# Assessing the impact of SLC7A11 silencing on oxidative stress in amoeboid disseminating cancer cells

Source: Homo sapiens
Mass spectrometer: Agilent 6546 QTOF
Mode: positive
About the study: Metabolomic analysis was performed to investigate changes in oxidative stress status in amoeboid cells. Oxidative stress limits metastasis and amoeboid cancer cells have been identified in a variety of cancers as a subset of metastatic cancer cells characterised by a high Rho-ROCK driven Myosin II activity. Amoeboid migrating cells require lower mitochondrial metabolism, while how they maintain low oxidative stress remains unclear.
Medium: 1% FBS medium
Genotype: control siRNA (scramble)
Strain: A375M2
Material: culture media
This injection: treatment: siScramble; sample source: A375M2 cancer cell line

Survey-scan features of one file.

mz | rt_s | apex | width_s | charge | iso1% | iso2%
100.020 | 582 | 5.3e4 | 5 | - | - | -
432.144 | 583 | 2.2e5 | 9 | 1 | 20 | 7
251.100 | 583 | 1.4e5 | 7 | 1 | 15 | -
246.168 | 583 | 1.3e5 | 6 | 1 | 14 | -
326.114 | 583 | 7.6e4 | 9 | 1 | 21 | 7
481.257 | 583 | 7.1e4 | 6 | 1 | 25 | -
543.175 | 584 | 1.6e5 | 9 | 1 | 28 | 9
299.064 | 585 | 1.1e5 | 6 | - | - | -
335.103 | 586 | 5.7e4 | 8 | 1 | 21 | 7
665.196 | 587 | 6.8e4 | 10 | - | - | -
664.193 | 590 | 2.4e5 | 10 | - | - | -
385.241 | 590 | 1.1e5 | 5 | 1 | 21 | -
525.283 | 593 | 6.9e4 | 5 | 1 | 25 | -
561.186 | 595 | 3.0e6 | 6 | 1 | 25 | 8
432.144 | 595 | 2.1e5 | 6 | 1 | 23 | 6
326.114 | 595 | 8.3e4 | 6 | 1 | 17 | 6
251.100 | 595 | 7.5e4 | 6 | - | - | -
281.093 | 595 | 5.2e4 | 5 | 1 | 17 | -
481.207 | 599 | 2.9e5 | 6 | 1 | 29 | 8
385.241 | 599 | 9.6e4 | 5 | 1 | 25 | -
503.189 | 599 | 5.5e4 | 5 | 1 | 27 | -
181.095 | 600 | 1.7e6 | 6 | 1 | 10 | 1
229.098 | 600 | 9.7e5 | 6 | 1 | 12 | 5
297.085 | 600 | 9.1e5 | 6 | 1 | 13 | 6
275.103 | 600 | 1.7e5 | 6 | 1 | 14 | 7
319.067 | 600 | 9.4e4 | 8 | 1 | 15 | 23
133.030 | 600 | 7.0e4 | 6 | 1 | 7 | -
160.041 | 601 | 1.4e5 | 7 | - | - | -
490.120 | 601 | 1.1e5 | 6 | 1 | 19 | 13
114.036 | 601 | 5.5e4 | 7 | - | - | -
824.215 | 602 | 3.2e5 | 8 | 1 | 34 | 20
846.196 | 602 | 7.7e4 | 8 | 1 | 38 | 24
665.181 | 602 | 7.2e4 | 6 | 1 | 30 | 13
569.309 | 603 | 5.2e4 | 6 | 1 | 34 | -
475.321 | 604 | 7.2e4 | 6 | 1 | 27 | -
101.070 | 605 | 1.9e5 | 7 | 1 | 5 | -
113.070 | 605 | 6.4e4 | 6 | - | - | -
211.142 | 606 | 1.5e7 | 7 | 1 | 15 | 1
143.080 | 606 | 1.3e6 | 7 | 1 | 7 | 1
257.147 | 606 | 1.2e6 | 7 | 1 | 14 | 2
126.054 | 606 | 5.8e5 | 7 | 1 | 7 | -
301.111 | 606 | 4.7e5 | 5 | 1 | 14 | 2
155.080 | 606 | 4.3e5 | 7 | 1 | 9 | -
279.129 | 606 | 2.3e5 | 6 | 1 | 16 | -
115.085 | 606 | 1.4e5 | 6 | 1 | 6 | -
551.234 | 606 | 1.1e5 | 5 | 1 | 29 | 6
229.152 | 606 | 1.0e5 | 7 | 1 | 13 | -
471.056 | 606 | 9.3e4 | 6 | 1 | 16 | -
318.139 | 606 | 8.8e4 | 6 | 1 | 18 | -
112.111 | 606 | 7.6e4 | 6 | 1 | 11 | -
183.147 | 606 | 7.5e4 | 7 | 1 | 11 | -
295.094 | 606 | 6.4e4 | 7 | 1 | 16 | -
579.232 | 606 | 5.3e4 | 5 | 1 | 28 | -
169.132 | 606 | 4.9e4 | 6 | 1 | 12 | -
335.103 | 610 | 2.2e5 | 6 | 1 | 21 | 6
786.172 | 610 | 1.2e5 | 10 | 1 | 38 | 21
114.036 | 610 | 7.9e4 | 6 | 1 | 7 | 5
764.191 | 611 | 4.9e5 | 10 | 1 | 34 | 20
160.041 | 611 | 2.2e5 | 6 | 1 | 8 | 5
430.095 | 611 | 1.9e5 | 6 | 1 | 17 | 11
605.156 | 611 | 9.4e4 | 7 | 1 | 28 | 17
301.053 | 611 | 7.0e4 | 9 | - | - | -
613.334 | 611 | 4.7e4 | 5 | 1 | 31 | -
211.142 | 616 | 1.4e7 | 7 | 1 | 15 | 1
169.096 | 616 | 1.9e6 | 6 | 1 | 9 | 1
257.147 | 616 | 1.2e6 | 6 | 1 | 13 | -
155.080 | 616 | 1.2e6 | 6 | 1 | 8 | 1
126.054 | 616 | 1.1e6 | 6 | 1 | 7 | 1
301.111 | 616 | 2.6e5 | 5 | 1 | 16 | 2
279.129 | 616 | 2.0e5 | 7 | 1 | 16 | 3
127.085 | 616 | 1.4e5 | 6 | 1 | 6 | -
113.070 | 616 | 1.3e5 | 6 | 1 | 7 | -
229.152 | 616 | 1.1e5 | 6 | 1 | 15 | -
471.056 | 616 | 8.2e4 | 6 | 1 | 17 | -
112.111 | 616 | 6.9e4 | 6 | - | - | -
551.234 | 616 | 6.4e4 | 5 | 1 | 29 | -
158.116 | 616 | 5.9e4 | 6 | 1 | 8 | -
295.094 | 616 | 5.6e4 | 6 | 1 | 17 | -
183.147 | 616 | 5.2e4 | 6 | 1 | 12 | -
368.118 | 618 | 8.4e4 | 7 | 1 | 20 | -
481.207 | 619 | 8.2e4 | 5 | 1 | 26 | 9
657.361 | 620 | 5.5e4 | 5 | 1 | 37 | 9
475.321 | 621 | 3.2e5 | 5 | 1 | 29 | 5
214.916 | 621 | 1.2e5 | 35 | - | - | -
196.906 | 621 | 9.5e4 | 28 | - | - | -
346.137 | 621 | 7.7e4 | 8 | 1 | 23 | 5
118.919 | 621 | 6.7e4 | 25 | - | - | -
130.064 | 621 | 5.8e4 | 7 | 1 | 16 | -
158.959 | 621 | 5.0e4 | 25 | - | - | -
588.404 | 625 | 6.0e4 | 5 | 1 | 31 | 7
318.139 | 629 | 5.4e4 | 5 | 1 | 18 | -
120.054 | 630 | 9.2e4 | 8 | 1 | 7 | -
175.032 | 633 | 6.5e4 | 10 | 1 | 9 | -
816.228 | 638 | 5.8e4 | 5 | 1 | 7 | -
816.428 | 638 | 4.8e4 | 5 | - | - | -
337.139 | 639 | 4.1e5 | 6 | 1 | 16 | 6
269.116 | 639 | 7.9e4 | 6 | 1 | 17 | -
325.080 | 639 | 6.8e4 | 9 | 1 | 15 | -
248.141 | 639 | 6.4e4 | 6 | 1 | 14 | -
1020.034 | 639 | 5.4e4 | 6 | 1 | 11 | -
372.119 | 641 | 1.1e6 | 13 | 1 | 18 | 6
326.114 | 641 | 3.7e5 | 14 | 1 | 18 | 6
230.046 | 641 | 1.3e5 | 13 | 1 | 12 | -
348.113 | 641 | 7.6e4 | 6 | 1 | 21 | -
416.082 | 641 | 5.4e4 | 7 | 1 | 20 | -
301.111 | 643 | 1.2e5 | 7 | 1 | 17 | -
211.142 | 644 | 1.1e7 | 7 | 1 | 14 | 1
169.095 | 644 | 1.5e6 | 7 | 1 | 9 | 1
279.129 | 644 | 1.1e6 | 7 | 1 | 14 | 2
155.080 | 644 | 8.8e5 | 7 | 1 | 8 | 1
126.054 | 644 | 8.2e5 | 7 | 1 | 7 | 1
257.147 | 644 | 7.6e5 | 6 | 1 | 13 | 2
127.085 | 644 | 1.0e5 | 7 | 1 | 8 | -
113.070 | 644 | 9.8e4 | 7 | 1 | 6 | -
471.056 | 644 | 5.1e4 | 7 | 1 | 16 | -
355.060 | 645 | 8.5e5 | 7 | 1 | 20 | 5
318.139 | 645 | 5.8e4 | 7 | 1 | 15 | -
273.088 | 645 | 5.7e4 | 8 | - | - | -
394.101 | 649 | 1.1e6 | 5 | 1 | 18 | 6
686.231 | 650 | 8.3e4 | 5 | 1 | 31 | 11
515.165 | 651 | 5.2e4 | 6 | - | - | -
211.142 | 656 | 4.6e6 | 7 | 1 | 14 | 1
143.080 | 656 | 3.6e5 | 7 | 1 | 7 | -
126.053 | 656 | 1.5e5 | 7 | - | - | -
257.147 | 656 | 1.4e5 | 8 | 1 | 17 | -
155.080 | 656 | 1.3e5 | 7 | 1 | 10 | -
101.070 | 656 | 5.9e4 | 6 | - | - | -
279.128 | 657 | 2.1e5 | 7 | 1 | 18 | 3
372.118 | 659 | 2.1e5 | 6 | 1 | 19 | -
394.100 | 659 | 2.0e5 | 6 | 1 | 21 | 6
326.113 | 659 | 1.2e5 | 8 | 1 | 21 | -
554.100 | 660 | 4.9e4 | 8 | 1 | 21 | -
515.163 | 661 | 7.0e4 | 6 | 1 | 27 | 10
454.124 | 663 | 1.5e5 | 10 | 1 | 20 | 7
686.230 | 663 | 7.1e4 | 14 | 1 | 34 | 11
355.059 | 664 | 1.9e5 | 15 | 1 | 28 | 4
432.142 | 668 | 2.7e5 | 10 | 1 | 19 | 6
309.123 | 676 | 4.3e6 | 7 | 1 | 19 | 5
331.105 | 676 | 1.8e6 | 8 | 1 | 19 | 6
174.056 | 676 | 1.0e6 | 8 | 1 | 8 | 5
128.051 | 676 | 6.0e5 | 8 | 1 | 7 | 5
253.128 | 676 | 3.7e5 | 8 | 1 | 17 | 2
177.100 | 676 | 3.5e5 | 8 | 1 | 14 | -
639.220 | 676 | 3.0e5 | 6 | 1 | 35 | 15
263.118 | 676 | 2.6e5 | 8 | 1 | 17 | 5
683.209 | 676 | 1.4e5 | 5 | 1 | 39 | 17
217.061 | 676 | 1.4e5 | 8 | 1 | 12 | 7
136.074 | 676 | 1.4e5 | 8 | 1 | 12 | -
100.038 | 676 | 1.0e5 | 8 | 1 | 9 | 19
347.077 | 676 | 7.7e4 | 6 | 1 | 18 | 13
113.028 | 676 | 5.8e4 | 8 | - | - | -
116.069 | 676 | 4.7e4 | 7 | - | - | -
353.112 | 677 | 8.7e5 | 7 | 1 | 18 | 6
160.040 | 677 | 4.9e5 | 8 | 1 | 8 | 6
335.102 | 677 | 4.0e5 | 8 | 1 | 22 | 5
375.094 | 677 | 3.7e5 | 7 | 1 | 20 | 6
114.035 | 677 | 1.4e5 | 7 | 1 | 7 | 6
727.198 | 677 | 8.5e4 | 6 | 1 | 44 | 21
164.051 | 677 | 5.8e4 | 8 | 1 | 14 | -
191.082 | 677 | 5.5e4 | 8 | 1 | 9 | -
275.135 | 677 | 5.3e4 | 8 | 1 | 19 | -
617.238 | 677 | 5.1e4 | 5 | 1 | 37 | 18
384.231 | 678 | 1.5e5 | 5 | 1 | 22 | -
188.068 | 679 | 1.5e5 | 5 | - | - | -
284.136 | 679 | 8.1e4 | 5 | 1 | 23 | -
330.140 | 680 | 6.3e4 | 5 | - | - | -
245.125 | 693 | 7.3e5 | 6 | 1 | 16 | 2
119.071 | 693 | 1.7e5 | 7 | 1 | 10 | -
118.063 | 693 | 6.0e4 | 6 | - | - | -
188.068 | 693 | 5.8e4 | 6 | 1 | 14 | -
291.130 | 693 | 5.3e4 | 6 | 1 | 17 | -
284.136 | 693 | 5.0e4 | 6 | 1 | 18 | -
245.125 | 722 | 3.3e6 | 6 | 1 | 16 | 2
119.071 | 722 | 8.6e5 | 6 | 1 | 8 | -
313.111 | 722 | 3.8e5 | 6 | 1 | 19 | 3
118.063 | 722 | 2.4e5 | 6 | - | - | -
291.129 | 722 | 1.7e5 | 7 | 1 | 18 | -
130.063 | 722 | 5.8e4 | 7 | - | - | -
104.048 | 722 | 5.1e4 | 6 | - | - | -
146.094 | 722 | 4.7e4 | 6 | - | - | -
103.052 | 723 | 6.6e4 | 6 | 1 | 15 | -
126.053 | 723 | 4.9e4 | 6 | - | - | -
641.188 | 750 | 1.6e5 | 8 | 1 | 33 | 17
641.188 | 770 | 1.4e5 | 7 | 1 | 37 | 14
663.169 | 770 | 5.4e4 | 7 | 1 | 36 | 17
385.140 | 772 | 4.9e4 | 6 | 1 | 21 | -
1222.322 | 774 | 5.8e4 | 7 | - | - | -
1222.178 | 774 | 5.5e4 | 7 | 1 | 20 | -
1222.465 | 774 | 5.4e4 | 7 | - | - | -
1069.531 | 774 | 4.9e4 | 6 | - | - | -
1069.659 | 774 | 4.8e4 | 7 | - | - | -
1222.034 | 774 | 4.7e4 | 6 | 1 | 25 | -
581.164 | 777 | 1.1e6 | 10 | 1 | 31 | 13
603.146 | 778 | 4.1e5 | 10 | 1 | 30 | 14
422.131 | 778 | 1.7e5 | 12 | 1 | 25 | 8
247.070 | 778 | 1.2e5 | 10 | 1 | 12 | 6
335.100 | 778 | 1.2e5 | 12 | 1 | 22 | 6
160.040 | 778 | 6.4e4 | 12 | - | - | -
328.157 | 809 | 7.6e4 | 6 | 1 | 21 | -
357.082 | 814 | 1.7e6 | 6 | 1 | 20 | 5
691.176 | 814 | 5.4e5 | 5 | 1 | 39 | 17
160.040 | 814 | 3.1e5 | 6 | 1 | 8 | 5
176.067 | 814 | 2.4e5 | 6 | 1 | 12 | -
198.049 | 814 | 2.2e5 | 6 | 1 | 13 | -
182.021 | 814 | 1.3e5 | 6 | 1 | 8 | 6
114.035 | 814 | 1.1e5 | 6 | 1 | 6 | -
329.087 | 814 | 6.3e4 | 6 | 1 | 22 | -
313.093 | 814 | 6.2e4 | 6 | 1 | 19 | -
285.098 | 814 | 5.4e4 | 6 | 1 | 18 | -
335.100 | 814 | 5.1e4 | 8 | 1 | 21 | -
189.066 | 814 | 4.9e4 | 6 | - | - | -
398.126 | 820 | 9.1e4 | 7 | 1 | 23 | -
687.204 | 849 | 8.9e4 | 8 | 1 | 40 | 17
648.218 | 868 | 5.2e5 | 6 | 1 | 38 | 9
608.226 | 868 | 9.5e4 | 7 | 1 | 37 | 8
664.191 | 868 | 6.3e4 | 5 | 1 | 35 | 15
321.143 | 869 | 8.9e5 | 6 | 1 | 14 | 5
626.236 | 869 | 5.6e4 | 5 | 1 | 37 | 10
523.172 | 875 | 1.1e5 | 6 | 1 | 31 | 7
406.197 | 881 | 7.1e4 | 6 | 1 | 33 | 7
257.132 | 892 | 5.7e4 | 7 | 1 | 13 | -
355.363 | 894 | 2.5e5 | 8 | 1 | 27 | 4
523.173 | 898 | 7.8e5 | 6 | 1 | 25 | 5
539.146 | 898 | 6.4e4 | 6 | 1 | 27 | 12
339.369 | 903 | 8.9e5 | 8 | 1 | 23 | 3
322.342 | 903 | 1.5e5 | 8 | 1 | 29 | 4
523.173 | 911 | 1.3e5 | 7 | 1 | 31 | -
773.265 | 921 | 4.8e4 | 6 | 1 | 44 | 12
616.169 | 930 | 1.0e5 | 10 | 1 | 42 | 11
648.220 | 938 | 1.1e6 | 7 | 1 | 35 | 8
664.193 | 938 | 1.2e5 | 7 | 1 | 33 | 15
431.089 | 941 | 5.5e4 | 6 | 1 | 32 | 10
648.221 | 963 | 2.5e5 | 8 | 1 | 33 | 9
225.146 | 965 | 5.6e4 | 7 | 1 | 16 | -
773.267 | 978 | 1.9e5 | 6 | 1 | 42 | 11
270.313 | 997 | 5.6e4 | 5 | 1 | 20 | -
311.143 | 998 | 5.5e4 | 11 | 1 | 19 | -
287.083 | 1002 | 5.0e4 | 10 | 1 | 12 | 10
333.164 | 1011 | 2.4e5 | 7 | 1 | 23 | 5
367.205 | 1012 | 6.0e4 | 9 | 1 | 22 | 6
339.334 | 1015 | 2.0e5 | 8 | 1 | 28 | 3
304.297 | 1025 | 2.0e6 | 5 | 1 | 25 | 3
212.235 | 1025 | 1.2e5 | 5 | 1 | 15 | -
437.190 | 1036 | 2.2e5 | 6 | 1 | 27 | 5
453.163 | 1036 | 1.5e5 | 6 | 1 | 30 | 11
553.365 | 1043 | 8.2e4 | 8 | - | - | -
553.384 | 1045 | 1.0e5 | 8 | - | - | -
323.144 | 1048 | 5.6e5 | 7 | 1 | 18 | 3
257.113 | 1060 | 1.2e5 | 9 | 1 | 18 | 2
298.344 | 1062 | 1.3e5 | 6 | 1 | 23 | 3
553.365 | 1072 | 1.1e5 | 8 | - | - | -
919.471 | 1084 | 6.9e4 | 6 | 1 | 53 | 16
453.206 | 1086 | 1.2e5 | 14 | 1 | 23 | 6
553.365 | 1087 | 1.2e5 | 15 | - | - | -
435.195 | 1087 | 8.1e4 | 6 | 1 | 24 | 7
332.329 | 1092 | 1.8e6 | 6 | 1 | 27 | 4
402.355 | 1092 | 1.2e5 | 6 | 1 | 28 | 4
240.267 | 1092 | 9.0e4 | 5 | 1 | 18 | -
339.109 | 1095 | 7.6e4 | 6 | 1 | 21 | 4
451.190 | 1096 | 6.0e4 | 9 | 1 | 29 | -
413.263 | 1097 | 2.7e5 | 74 | - | - | -
823.308 | 1097 | 6.2e4 | 7 | 1 | 47 | 13
927.665 | 1105 | 1.1e5 | 71 | - | - | -
284.329 | 1106 | 1.0e5 | 7 | 1 | 23 | -
414.266 | 1109 | 7.7e4 | 74 | 1 | 19 | -
928.668 | 1111 | 6.6e4 | 72 | - | - | -
326.376 | 1113 | 1.5e6 | 6 | 1 | 25 | 3
324.360 | 1130 | 4.8e4 | 8 | 1 | 26 | -
371.114 | 1136 | 7.2e4 | 7 | 1 | 29 | 4
360.360 | 1138 | 5.6e4 | 6 | 1 | 26 | -
509.232 | 1139 | 5.4e4 | 7 | 1 | 25 | 8
430.386 | 1142 | 1.3e5 | 5 | 1 | 29 | 6
387.269 | 1145 | 8.0e4 | 6 | 1 | 20 | 4
327.154 | 1160 | 3.2e5 | 9 | 1 | 22 | 3
569.289 | 1167 | 5.8e4 | 14 | 1 | 34 | 10
386.379 | 1170 | 2.9e5 | 30 | 1 | 31 | -
561.227 | 1176 | 8.3e4 | 6 | 1 | 34 | 8
299.160 | 1177 | 2.7e5 | 8 | 1 | 21 | 3
221.115 | 1177 | 1.0e5 | 8 | 1 | 14 | -
521.202 | 1184 | 7.8e4 | 6 | 1 | 34 | 6
421.217 | 1187 | 4.2e5 | 6 | 1 | 22 | 5
489.206 | 1189 | 9.2e5 | 5 | 1 | 26 | 5
597.234 | 1195 | 5.0e4 | 6 | 1 | 35 | -
